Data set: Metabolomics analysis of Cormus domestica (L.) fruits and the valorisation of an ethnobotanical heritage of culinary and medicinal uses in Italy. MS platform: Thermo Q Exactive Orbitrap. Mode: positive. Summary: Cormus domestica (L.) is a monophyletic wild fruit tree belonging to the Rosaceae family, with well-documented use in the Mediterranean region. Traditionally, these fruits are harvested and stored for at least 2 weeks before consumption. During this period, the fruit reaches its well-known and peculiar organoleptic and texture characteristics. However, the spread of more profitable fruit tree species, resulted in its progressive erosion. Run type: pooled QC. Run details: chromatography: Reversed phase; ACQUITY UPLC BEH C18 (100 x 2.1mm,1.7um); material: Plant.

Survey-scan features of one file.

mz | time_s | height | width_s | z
138.0301 | 24 | 9.9e6 | 2 | 1
146.0296 | 24 | 8.8e6 | 2 | 1
106.9630 | 24 | 8.1e6 | 2 | -
156.0139 | 24 | 7.7e6 | 2 | 1
161.0292 | 24 | 7.0e6 | 3 | 1
171.9914 | 24 | 6.2e6 | 2 | -
138.9912 | 24 | 5.8e6 | 2 | -
88.9524 | 24 | 5.7e6 | 2 | -
160.0452 | 24 | 5.5e6 | 2 | -
249.0453 | 24 | 5.2e6 | 3 | 1
152.0456 | 24 | 5.2e6 | 2 | 1
151.0350 | 24 | 4.8e6 | 2 | 1
100.0242 | 24 | 4.5e6 | 2 | 1
140.9522 | 24 | 3.9e6 | 3 | -
103.9734 | 24 | 3.5e6 | 2 | -
144.9805 | 24 | 3.5e6 | 2 | -
124.9735 | 24 | 3.3e6 | 2 | -
265.0227 | 24 | 3.3e6 | 3 | -
330.9306 | 24 | 3.2e6 | 2 | 1
138.9890 | 24 | 3.0e6 | 2 | -
239.9663 | 24 | 2.8e6 | 2 | 1
158.9629 | 24 | 2.8e6 | 23 | -
250.9385 | 24 | 2.8e6 | 2 | -
115.9883 | 24 | 2.7e6 | 2 | -
109.0344 | 24 | 2.6e6 | 2 | -
73.0133 | 24 | 2.6e6 | 2 | -
182.9021 | 24 | 2.6e6 | 2 | -
93.0214 | 24 | 2.6e6 | 2 | -
251.1598 | 24 | 2.5e6 | 2 | -
286.9583 | 24 | 2.5e6 | 2 | 1
442.8778 | 24 | 2.4e6 | 2 | 1
70.9794 | 24 | 2.4e6 | 2 | -
152.9684 | 24 | 2.2e6 | 2 | -
89.1071 | 24 | 1.9e6 | 2 | -
86.0255 | 24 | 1.9e6 | 2 | -
174.0245 | 24 | 1.8e6 | 2 | -
236.9941 | 24 | 1.6e6 | 2 | -
256.8943 | 24 | 1.6e6 | 2 | -
257.9767 | 24 | 1.5e6 | 2 | -
90.5257 | 24 | 1.4e6 | 2 | -
348.9412 | 24 | 1.4e6 | 2 | -
70.9804 | 24 | 1.3e6 | 2 | -
70.9976 | 24 | 1.2e6 | 2 | -
300.9739 | 24 | 1.2e6 | 2 | -
256.9294 | 24 | 1.2e6 | 2 | -
160.9928 | 24 | 1.1e6 | 2 | -
162.0071 | 24 | 1.1e6 | 2 | -
92.0246 | 25 | 2.5e6 | 2 | -
254.9324 | 25 | 2.1e6 | 2 | -
160.9597 | 25 | 2.0e6 | 7 | -
344.8750 | 25 | 1.7e6 | 2 | -
72.0806 | 25 | 1.4e6 | 2 | -
270.9099 | 25 | 1.1e6 | 2 | -
222.9785 | 25 | 1.1e6 | 2 | -
156.0419 | 25 | 4.7e6 | 1 | -
130.0860 | 25 | 2.3e6 | 1 | -
145.0259 | 25 | 1.7e6 | 1 | -
366.8623 | 25 | 3.3e6 | 1 | -
350.8849 | 25 | 2.4e6 | 1 | -
168.9208 | 25 | 2.3e6 | 1 | -
156.0765 | 25 | 1.1e6 | 1 | -
322.8637 | 26 | 8.5e6 | 1 | -
404.8273 | 26 | 7.6e6 | 1 | 1
252.8821 | 26 | 7.3e6 | 1 | -
488.7887 | 26 | 7.1e6 | 1 | 1
420.8047 | 26 | 4.6e6 | 1 | -
504.7659 | 26 | 3.6e6 | 1 | -
238.9024 | 26 | 3.4e6 | 1 | -
572.7503 | 26 | 3.1e6 | 1 | -
574.7481 | 26 | 1.8e6 | 1 | -
588.7272 | 26 | 1.7e6 | 1 | -
472.8146 | 26 | 1.7e6 | 1 | -
422.8025 | 26 | 1.2e6 | 1 | -
506.7642 | 26 | 1.1e6 | 1 | -
112.8955 | 26 | 1.7e6 | 2 | -
656.7116 | 26 | 1.6e6 | 1 | -
358.8343 | 26 | 9.4e6 | 1 | -
294.8431 | 26 | 8.2e6 | 2 | -
190.9117 | 26 | 7.2e6 | 2 | -
546.7270 | 26 | 5.1e6 | 1 | -
251.0304 | 26 | 4.2e6 | 1 | -
710.6535 | 26 | 4.0e6 | 1 | -
462.7653 | 26 | 4.0e6 | 1 | -
444.7936 | 26 | 4.0e6 | 1 | -
610.7183 | 26 | 3.9e6 | 1 | -
213.0745 | 26 | 3.2e6 | 2 | -
794.6150 | 26 | 3.0e6 | 1 | -
360.8322 | 26 | 2.8e6 | 2 | -
712.6520 | 26 | 2.6e6 | 1 | -
210.8818 | 26 | 2.2e6 | 1 | -
612.7164 | 26 | 2.1e6 | 1 | -
694.6795 | 26 | 2.0e6 | 1 | -
878.5763 | 26 | 1.9e6 | 1 | -
796.6133 | 26 | 1.8e6 | 1 | -
106.9504 | 26 | 1.6e6 | 2 | -
696.6783 | 26 | 1.4e6 | 1 | -
630.6891 | 26 | 1.4e6 | 1 | -
880.5743 | 26 | 1.4e6 | 1 | -
266.1596 | 26 | 1.3e6 | 2 | -
378.8042 | 26 | 1.3e6 | 1 | -
84.9111 | 26 | 1.1e6 | 2 | -
962.5369 | 26 | 1.1e6 | 1 | -
964.5347 | 26 | 1.1e6 | 1 | -
426.8218 | 26 | 1.1e6 | 1 | -
192.9098 | 26 | 1.1e6 | 2 | -
510.7831 | 26 | 1.1e6 | 1 | -
778.6409 | 26 | 1.0e6 | 1 | -
218.0423 | 27 | 3.2e6 | 2 | -
320.2348 | 27 | 2.8e6 | 2 | -
262.0684 | 27 | 2.0e6 | 1 | -
265.1116 | 27 | 1.3e6 | 2 | -
181.9614 | 27 | 5.3e6 | 1 | -
90.0547 | 27 | 6.6e6 | 2 | -
217.0108 | 27 | 4.6e6 | 2 | -
270.9611 | 27 | 4.5e6 | 1 | -
164.1280 | 27 | 1.2e6 | 1 | -
309.0578 | 28 | 9.2e6 | 1 | -
385.1313 | 28 | 6.5e6 | 2 | -
175.1187 | 28 | 5.2e6 | 3 | -
122.0809 | 28 | 3.8e6 | 3 | -
235.0209 | 28 | 3.6e6 | 1 | -
397.0741 | 28 | 3.1e6 | 1 | -
223.0285 | 28 | 3.0e6 | 1 | -
288.1287 | 28 | 2.6e6 | 1 | -
203.0316 | 28 | 2.4e6 | 2 | -
189.0157 | 28 | 2.3e6 | 2 | -
191.0311 | 28 | 2.1e6 | 1 | -
272.1335 | 28 | 5.7e6 | 2 | -
545.1491 | 28 | 3.5e6 | 2 | -
277.0316 | 28 | 2.6e6 | 2 | -
705.1845 | 28 | 1.9e6 | 2 | -
116.0340 | 28 | 1.1e6 | 3 | -
270.1180 | 28 | 6.7e6 | 2 | -
365.1650 | 28 | 3.3e6 | 3 | -
309.1287 | 28 | 2.5e6 | 3 | -
687.1735 | 28 | 2.4e6 | 1 | -
132.0652 | 28 | 2.4e6 | 4 | -
353.0839 | 28 | 2.3e6 | 2 | -
194.1020 | 28 | 2.1e6 | 4 | -
100.0755 | 28 | 2.0e6 | 3 | -
295.1130 | 28 | 1.8e6 | 3 | -
84.0442 | 28 | 1.6e6 | 5 | -
430.1550 | 28 | 1.6e6 | 2 | -
184.0731 | 28 | 1.5e6 | 3 | -
265.0915 | 28 | 5.9e6 | 2 | -
252.1073 | 28 | 5.0e6 | 3 | -
451.1439 | 28 | 4.7e6 | 2 | -
183.0943 | 28 | 4.6e6 | 3 | -
293.0629 | 28 | 3.9e6 | 1 | -
328.1057 | 28 | 3.6e6 | 2 | -
427.1440 | 28 | 3.6e6 | 2 | -
129.0654 | 28 | 3.5e6 | 2 | -
149.0265 | 28 | 3.4e6 | 2 | -
102.0548 | 28 | 2.5e6 | 4 | -
469.1546 | 28 | 2.4e6 | 2 | -
243.1184 | 28 | 2.4e6 | 2 | -
345.0582 | 28 | 2.1e6 | 2 | -
414.1598 | 28 | 2.0e6 | 3 | -
432.1706 | 28 | 1.9e6 | 3 | -
458.1496 | 28 | 1.7e6 | 3 | -
177.0868 | 28 | 1.4e6 | 2 | -
487.1650 | 29 | 8.8e6 | 2 | 1
110.0598 | 29 | 8.3e6 | 2 | -
181.0492 | 29 | 8.3e6 | 4 | -
211.0597 | 29 | 7.7e6 | 4 | 1
291.1069 | 29 | 6.4e6 | 3 | -
286.0918 | 29 | 5.5e6 | 2 | -
649.2177 | 29 | 4.8e6 | 3 | 1
282.1181 | 29 | 3.4e6 | 3 | -
195.0648 | 29 | 2.9e6 | 4 | -
135.0438 | 29 | 2.7e6 | 4 | -
327.1284 | 29 | 2.6e6 | 2 | -
277.0907 | 29 | 2.5e6 | 4 | -
273.0966 | 29 | 2.5e6 | 3 | -
513.1208 | 29 | 2.2e6 | 2 | -
223.0920 | 29 | 2.2e6 | 3 | -
207.0650 | 29 | 2.1e6 | 4 | -
157.0605 | 29 | 1.9e6 | 2 | -
260.0528 | 29 | 1.7e6 | 2 | -
132.0765 | 29 | 1.5e6 | 1 | -
177.0542 | 29 | 1.4e6 | 5 | -
505.1755 | 29 | 1.3e6 | 1 | -
296.1336 | 29 | 9.4e6 | 2 | -
255.0971 | 29 | 9.0e6 | 2 | -
190.1434 | 29 | 6.4e6 | 2 | -
123.0550 | 29 | 6.2e6 | 2 | -
169.0492 | 29 | 6.0e6 | 5 | -
187.0599 | 29 | 5.2e6 | 6 | -
171.0761 | 29 | 3.4e6 | 2 | -
235.0597 | 29 | 3.4e6 | 4 | -
225.0753 | 29 | 3.2e6 | 4 | -
440.1757 | 29 | 2.3e6 | 2 | -
161.0916 | 29 | 2.2e6 | 2 | -
370.1700 | 29 | 1.7e6 | 3 | -
446.1863 | 29 | 1.6e6 | 1 | -
386.1652 | 29 | 1.6e6 | 3 | -
308.1339 | 29 | 1.5e6 | 3 | -
113.0706 | 29 | 1.4e6 | 1 | -
287.0754 | 29 | 1.2e6 | 12 | -
315.1282 | 29 | 1.0e6 | 2 | -
131.1176 | 29 | 9.3e6 | 1 | -
256.0811 | 29 | 8.3e6 | 2 | -
295.1021 | 29 | 6.9e6 | 3 | -
176.0914 | 29 | 6.9e6 | 2 | -
244.0926 | 29 | 6.1e6 | 2 | -
112.0502 | 29 | 6.0e6 | 2 | -
191.1023 | 29 | 5.8e6 | 2 | -
193.0492 | 29 | 5.7e6 | 4 | -
124.0391 | 29 | 5.2e6 | 2 | -
246.0605 | 29 | 4.7e6 | 3 | -
236.1124 | 29 | 4.0e6 | 2 | -
114.0912 | 29 | 3.5e6 | 2 | -
351.0683 | 29 | 3.1e6 | 2 | -
291.1297 | 29 | 2.6e6 | 2 | -
208.1176 | 29 | 2.0e6 | 2 | -
126.0547 | 29 | 1.9e6 | 6 | -
126.0659 | 29 | 1.8e6 | 2 | -
224.1124 | 29 | 1.8e6 | 5 | -
339.1285 | 29 | 1.8e6 | 4 | -
176.1028 | 29 | 1.8e6 | 2 | -
167.0918 | 29 | 1.7e6 | 4 | -
490.1762 | 29 | 1.7e6 | 3 | -
251.0758 | 29 | 1.3e6 | 4 | -
201.0867 | 29 | 1.3e6 | 2 | -
231.0263 | 29 | 1.2e6 | 2 | -
143.0812 | 29 | 1.2e6 | 2 | -
228.0498 | 29 | 1.2e6 | 2 | -
263.0758 | 30 | 9.4e6 | 2 | -
218.1020 | 30 | 8.4e6 | 3 | -
132.1016 | 30 | 8.4e6 | 2 | -
144.1016 | 30 | 6.8e6 | 2 | -
186.0758 | 30 | 5.9e6 | 4 | -
202.1070 | 30 | 5.9e6 | 2 | -
220.1176 | 30 | 5.8e6 | 4 | -
102.1276 | 30 | 5.7e6 | 2 | -
337.0526 | 30 | 5.7e6 | 2 | -
164.0915 | 30 | 5.4e6 | 2 | -
144.0653 | 30 | 5.2e6 | 5 | -
194.1172 | 30 | 5.2e6 | 2 | -
148.0965 | 30 | 4.8e6 | 3 | -
187.1075 | 30 | 4.6e6 | 2 | -
192.0863 | 30 | 4.3e6 | 4 | -
310.1128 | 30 | 3.9e6 | 3 | -
190.1070 | 30 | 3.8e6 | 2 | -
332.1334 | 30 | 3.7e6 | 2 | -
348.0700 | 30 | 3.7e6 | 2 | -
162.1122 | 30 | 3.5e6 | 2 | -
217.1292 | 30 | 3.4e6 | 1 | -
305.0857 | 30 | 3.3e6 | 8 | -
174.1121 | 30 | 3.2e6 | 2 | -
280.1023 | 30 | 3.2e6 | 2 | -
173.0920 | 30 | 3.2e6 | 2 | -
259.1285 | 30 | 3.1e6 | 1 | -
188.1277 | 30 | 3.1e6 | 2 | -
219.1335 | 30 | 3.1e6 | 2 | -
248.1125 | 30 | 3.0e6 | 3 | -
219.0971 | 30 | 2.9e6 | 2 | -
250.0918 | 30 | 2.7e6 | 3 | -
216.0864 | 30 | 2.7e6 | 3 | -
260.1126 | 30 | 2.7e6 | 2 | -
243.0859 | 30 | 2.6e6 | 5 | -
178.1070 | 30 | 2.6e6 | 2 | -
243.0496 | 30 | 2.5e6 | 3 | -
314.0915 | 30 | 2.4e6 | 1 | -
232.1176 | 30 | 2.3e6 | 3 | -
114.0548 | 30 | 2.3e6 | 6 | -
217.1181 | 30 | 2.3e6 | 2 | -
97.0298 | 30 | 2.1e6 | 2 | -
137.0594 | 30 | 2.1e6 | 4 | -
256.1287 | 30 | 2.0e6 | 2 | -
230.1131 | 30 | 1.9e6 | 1 | -
384.1494 | 30 | 1.8e6 | 3 | -
195.0051 | 30 | 1.7e6 | 3 | -
232.1288 | 30 | 1.6e6 | 1 | -
441.1232 | 30 | 1.6e6 | 2 | -
200.0913 | 30 | 1.5e6 | 3 | -
337.1116 | 30 | 1.5e6 | 5 | -
263.0868 | 30 | 1.5e6 | 2 | -
343.1232 | 30 | 1.4e6 | 5 | -
310.1493 | 30 | 1.4e6 | 3 | -
88.0472 | 30 | 1.3e6 | 5 | -
125.0707 | 30 | 1.2e6 | 2 | -
203.1022 | 30 | 1.2e6 | 3 | -
249.0715 | 30 | 1.2e6 | 3 | -
292.1025 | 30 | 1.2e6 | 2 | -
264.0710 | 30 | 1.1e6 | 2 | -
261.0602 | 30 | 6.5e6 | 6 | -
151.0387 | 30 | 5.0e6 | 4 | -
189.1230 | 30 | 5.0e6 | 2 | -
139.0499 | 30 | 4.6e6 | 3 | -
158.0810 | 30 | 4.5e6 | 3 | -
167.0369 | 30 | 3.7e6 | 2 | -
172.0964 | 30 | 3.5e6 | 6 | -
247.1285 | 30 | 3.4e6 | 2 | -
178.1224 | 30 | 3.4e6 | 2 | -
220.0812 | 30 | 3.0e6 | 3 | -
197.1016 | 30 | 2.8e6 | 7 | -
227.0581 | 30 | 2.4e6 | 3 | -
142.0861 | 30 | 2.2e6 | 9 | -
290.1230 | 30 | 2.2e6 | 2 | -
84.0806 | 30 | 2.1e6 | 2 | -
238.0376 | 30 | 1.8e6 | 3 | -
192.1228 | 30 | 1.8e6 | 2 | -
277.1028 | 30 | 1.8e6 | 3 | -
233.1128 | 30 | 1.7e6 | 2 | -
168.0878 | 30 | 1.7e6 | 2 | -
231.0971 | 30 | 1.5e6 | 2 | -
291.0473 | 30 | 1.5e6 | 4 | -
230.1019 | 30 | 1.2e6 | 2 | -
197.0805 | 30 | 1.1e6 | 3 | -
211.0267 | 30 | 1.1e6 | 2 | -
264.1075 | 30 | 1.1e6 | 4 | -
337.0755 | 30 | 1.0e6 | 8 | -
423.0891 | 30 | 9.2e6 | 4 | 1
247.0574 | 30 | 6.5e6 | 4 | -
223.0808 | 30 | 4.9e6 | 5 | -
234.0969 | 30 | 4.6e6 | 4 | -
175.1076 | 30 | 3.0e6 | 2 | -
178.0707 | 30 | 2.9e6 | 3 | -
143.0700 | 30 | 2.8e6 | 6 | -
75.0439 | 30 | 2.7e6 | 6 | -
70.0367 | 30 | 2.6e6 | 5 | -
262.1283 | 30 | 2.5e6 | 3 | -
350.1441 | 30 | 2.1e6 | 3 | -
201.0755 | 30 | 2.0e6 | 6 | -
179.0699 | 30 | 1.7e6 | 6 | -
321.1172 | 30 | 1.7e6 | 4 | -
121.0394 | 30 | 1.6e6 | 3 | -
448.1654 | 30 | 1.5e6 | 3 | -
243.0261 | 30 | 1.2e6 | 4 | -
190.0708 | 30 | 1.1e6 | 4 | -
227.0910 | 30 | 1.0e6 | 4 | -
175.0599 | 31 | 9.3e6 | 8 | -
73.0282 | 31 | 8.3e6 | 7 | -
91.0388 | 31 | 7.9e6 | 5 | -
504.1918 | 31 | 4.6e6 | 3 | -
82.0649 | 31 | 4.6e6 | 4 | -
153.0755 | 31 | 4.4e6 | 5 | -
123.0438 | 31 | 4.1e6 | 5 | -
153.0544 | 31 | 4.1e6 | 7 | -
105.0545 | 31 | 3.3e6 | 5 | -
235.0810 | 31 | 2.7e6 | 6 | -
325.1288 | 31 | 2.5e6 | 4 | -
112.9997 | 31 | 2.4e6 | 2 | -
202.0706 | 31 | 2.1e6 | 4 | -
195.0860 | 31 | 1.6e6 | 7 | -
173.0555 | 31 | 1.5e6 | 4 | -
324.1286 | 31 | 1.1e6 | 4 | -
139.0387 | 31 | 8.3e6 | 7 | -
509.1472 | 31 | 8.0e6 | 2 | 1
280.1388 | 31 | 7.1e6 | 3 | -
113.0343 | 31 | 5.5e6 | 3 | -
200.1125 | 31 | 5.0e6 | 3 | -
71.0490 | 31 | 5.0e6 | 8 | -
300.1651 | 31 | 4.4e6 | 2 | -
228.1438 | 31 | 4.3e6 | 3 | -
225.0154 | 31 | 2.8e6 | 3 | -
284.0985 | 31 | 2.7e6 | 2 | -
173.0446 | 31 | 2.4e6 | 9 | -
460.2021 | 31 | 2.3e6 | 4 | -
168.0652 | 31 | 2.0e6 | 5 | -
245.0764 | 31 | 1.7e6 | 3 | -
309.0940 | 31 | 1.6e6 | 2 | -
671.1996 | 31 | 1.3e6 | 3 | -
250.1282 | 31 | 1.3e6 | 7 | -
101.0232 | 31 | 9.0e6 | 8 | -
527.1577 | 31 | 8.7e6 | 3 | 1
72.0806 | 31 | 5.5e6 | 3 | -
162.0757 | 31 | 4.5e6 | 8 | -
522.2022 | 31 | 3.4e6 | 3 | -
171.0648 | 31 | 3.0e6 | 7 | -
173.0808 | 31 | 2.8e6 | 5 | -
274.0918 | 31 | 2.7e6 | 2 | -
291.0835 | 31 | 2.4e6 | 2 | -
125.0595 | 31 | 2.2e6 | 8 | -
689.2097 | 31 | 1.8e6 | 2 | -
95.0490 | 31 | 1.7e6 | 5 | -
107.0490 | 31 | 1.6e6 | 5 | -
138.0911 | 31 | 1.5e6 | 2 | -
121.0281 | 31 | 1.2e6 | 4 | -
349.1102 | 31 | 1.2e6 | 5 | -
113.0595 | 32 | 8.8e6 | 6 | -
177.0755 | 32 | 8.4e6 | 7 | -
157.0493 | 32 | 7.5e6 | 5 | -
189.0757 | 32 | 4.6e6 | 11 | -
135.0649 | 32 | 3.6e6 | 7 | -
207.0860 | 32 | 3.3e6 | 12 | -
121.0646 | 32 | 2.9e6 | 2 | -
290.0755 | 32 | 2.3e6 | 3 | -
155.0701 | 32 | 2.0e6 | 8 | -
246.1445 | 32 | 2.0e6 | 3 | -
192.0501 | 32 | 1.5e6 | 7 | -
212.1125 | 32 | 3.0e6 | 6 | -
123.0650 | 32 | 1.3e6 | 5 | -
149.0806 | 32 | 1.1e6 | 5 | -
253.0914 | 32 | 1.1e6 | 14 | -
162.0476 | 32 | 1.0e6 | 9 | -
181.0703 | 32 | 1.0e6 | 4 | -
185.0808 | 32 | 1.0e6 | 8 | -
131.0700 | 32 | 4.3e6 | 6 | -
